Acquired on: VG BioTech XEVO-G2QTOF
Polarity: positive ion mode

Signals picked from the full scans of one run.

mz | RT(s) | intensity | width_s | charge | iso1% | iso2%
543.133 | 57 | 3.1e2 | 1 | - | - | -
444.172 | 57 | 5.5e2 | 2 | 1 | 29 | -
367.187 | 57 | 4.4e2 | 2 | - | - | -
115.035 | 57 | 3.4e2 | 1 | - | - | -
837.120 | 57 | 3.3e2 | 1 | - | - | -
739.150 | 57 | 2.9e2 | 1 | 1 | 68 | -
414.045 | 57 | 6.0e2 | 2 | - | - | -
320.222 | 57 | 3.0e2 | 1 | - | - | -
307.081 | 57 | 6.1e2 | 2 | - | - | -
495.012 | 57 | 5.8e2 | 3 | - | - | -
321.210 | 57 | 5.1e2 | 1 | - | - | -
659.138 | 57 | 3.1e2 | 1 | - | - | -
280.104 | 57 | 3.0e2 | 2 | - | - | -
347.143 | 57 | 7.7e2 | 2 | 1 | 15 | -
497.085 | 57 | 4.6e2 | 2 | - | - | -
837.134 | 57 | 4.3e2 | 1 | - | - | -
738.162 | 57 | 3.4e2 | 0 | - | - | -
289.094 | 57 | 3.0e2 | 1 | - | - | -
323.976 | 57 | 3.0e2 | 1 | - | - | -
305.996 | 57 | 2.9e2 | 1 | - | - | -
495.029 | 57 | 3.8e2 | 1 | - | - | -
263.017 | 58 | 6.3e2 | 4 | - | - | -
523.185 | 58 | 5.2e2 | 2 | - | - | -
426.154 | 58 | 5.2e2 | 1 | - | - | -
495.067 | 58 | 3.8e2 | 3 | - | - | -
178.043 | 58 | 3.2e2 | 1 | - | - | -
525.193 | 58 | 3.8e2 | 1 | - | - | -
758.109 | 58 | 3.2e2 | 1 | - | - | -
578.101 | 58 | 2.9e2 | 1 | - | - | -
174.077 | 58 | 6.0e2 | 2 | - | - | -
348.077 | 58 | 5.7e2 | 2 | - | - | -
109.028 | 58 | 4.2e2 | 3 | - | - | -
233.983 | 58 | 4.7e2 | 1 | - | - | -
229.153 | 58 | 3.1e2 | 1 | - | - | -
405.009 | 58 | 6.4e2 | 3 | - | - | -
368.001 | 58 | 4.9e2 | 1 | - | - | -
664.120 | 58 | 4.1e2 | 2 | - | - | -
306.006 | 58 | 3.9e2 | 1 | - | - | -
576.094 | 58 | 3.6e2 | 0 | - | - | -
160.104 | 58 | 3.4e2 | 2 | - | - | -
130.085 | 58 | 4.1e2 | 1 | - | - | -
180.051 | 58 | 3.9e2 | 2 | - | - | -
216.968 | 58 | 3.4e2 | 4 | - | - | -
613.151 | 58 | 3.4e2 | 1 | - | - | -
113.023 | 58 | 2.9e2 | 3 | - | - | -
348.065 | 58 | 4.8e2 | 1 | - | - | -
460.208 | 59 | 3.4e2 | 1 | 1 | 36 | -
147.076 | 59 | 3.1e2 | 2 | - | - | -
72.081 | 59 | 4.7e2 | 2 | - | - | -
157.014 | 59 | 3.9e2 | 2 | - | - | -
229.125 | 59 | 3.6e2 | 2 | - | - | -
460.196 | 59 | 3.4e2 | 1 | - | - | -
145.047 | 59 | 4.2e2 | 1 | - | - | -
219.963 | 59 | 3.0e2 | 2 | - | - | -
368.008 | 59 | 5.3e2 | 2 | - | - | -
605.022 | 59 | 3.9e2 | 1 | - | - | -
204.087 | 59 | 3.5e2 | 1 | - | - | -
130.053 | 59 | 5.6e2 | 1 | - | - | -
157.047 | 59 | 3.4e2 | 2 | - | - | -
233.982 | 59 | 3.2e2 | 1 | - | - | -
363.972 | 59 | 2.9e2 | 3 | - | - | -
277.932 | 59 | 5.1e2 | 2 | - | - | -
284.204 | 59 | 4.5e2 | 4 | - | - | -
319.213 | 59 | 3.9e2 | 2 | - | - | -
89.023 | 59 | 3.2e2 | 2 | - | - | -
158.116 | 60 | 5.2e2 | 2 | - | - | -
247.105 | 60 | 3.5e2 | 1 | - | - | -
405.010 | 60 | 5.8e2 | 3 | - | - | -
321.960 | 60 | 5.3e2 | 2 | - | - | -
322.978 | 60 | 4.1e2 | 1 | - | - | -
219.967 | 60 | 3.0e2 | 3 | - | - | -
321.967 | 60 | 7.0e2 | 1 | - | - | -
324.015 | 60 | 4.0e2 | 3 | - | - | -
198.149 | 60 | 5.8e2 | 2 | 1 | 17 | -
365.107 | 60 | 3.2e2 | 1 | - | - | -
277.034 | 60 | 3.6e2 | 1 | - | - | -
263.011 | 60 | 3.9e2 | 1 | - | - | -
303.065 | 60 | 3.2e2 | 1 | - | - | -
193.068 | 60 | 3.1e2 | 1 | - | - | -
382.075 | 61 | 4.6e2 | 2 | - | - | -
111.080 | 61 | 4.6e2 | 2 | - | - | -
495.011 | 61 | 3.5e2 | 1 | - | - | -
230.989 | 61 | 2.9e2 | 2 | - | - | -
141.016 | 61 | 7.6e2 | 1 | - | - | -
286.924 | 61 | 4.8e2 | 1 | - | - | -
275.990 | 61 | 4.1e2 | 2 | - | - | -
261.039 | 61 | 3.8e2 | 1 | - | - | -
367.188 | 61 | 3.0e2 | 2 | - | - | -
100.039 | 61 | 4.8e2 | 2 | - | - | -
382.214 | 61 | 5.3e2 | 1 | - | - | -
396.029 | 62 | 4.0e2 | 1 | - | - | -
139.038 | 62 | 3.2e2 | 1 | - | - | -
193.072 | 62 | 3.1e2 | 0 | - | - | -
346.044 | 62 | 3.9e2 | 1 | - | - | -
142.097 | 62 | 3.6e2 | 1 | - | - | -
310.088 | 62 | 4.7e2 | 3 | - | - | -
368.005 | 62 | 3.5e2 | 1 | - | - | -
285.915 | 62 | 2.9e2 | 1 | - | - | -
396.034 | 62 | 3.5e2 | 1 | - | - | -
346.049 | 62 | 3.2e2 | 1 | - | - | -
